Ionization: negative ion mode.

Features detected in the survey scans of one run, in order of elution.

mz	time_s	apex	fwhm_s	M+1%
200.860	662	1.9e1	7	-
199.858	662	1.7e1	10	-
118.996	662	9.1e0	4	-
178.977	663	1.6e1	6	-
137.010	664	3.2e1	4	-
206.977	664	2.7e1	4	-
143.996	665	9.1e0	3	-
127.942	665	8.1e0	4	-
277.149	665	6.1e0	3	-
174.871	665	1.7e1	8	-
118.995	666	1.2e1	3	-
126.932	667	7.1e0	3	-
188.871	667	5.1e0	5	-
146.943	667	1.9e1	14	-
101.937	667	1.5e1	6	-
198.872	667	6.1e0	6	-
113.932	668	7.1e0	4	-
178.981	669	9.5e0	6	-
297.156	669	1.2e1	5	-
145.932	670	2.0e1	9	-
218.872	670	9.1e0	2	-
172.865	670	7.1e0	4	-
162.991	670	2.0e1	7	-
114.938	670	2.0e1	6	-
112.991	671	1.4e1	10	-
728.558	671	7.1e0	4	-
378.786	671	5.3e0	5	-
273.798	672	1.1e1	5	-
265.155	672	1.0e1	4	-
110.949	672	5.3e0	4	-
118.928	672	1.6e1	3	-
174.875	673	1.8e1	6	-
162.986	673	1.5e1	5	-
103.927	673	1.4e1	3	-
187.849	674	1.1e1	3	-
217.865	674	9.1e0	6	-
171.876	674	6.1e0	6	-
262.864	674	1.1e1	3	-
113.931	674	6.1e0	4	-
273.795	675	7.4e0	8	-
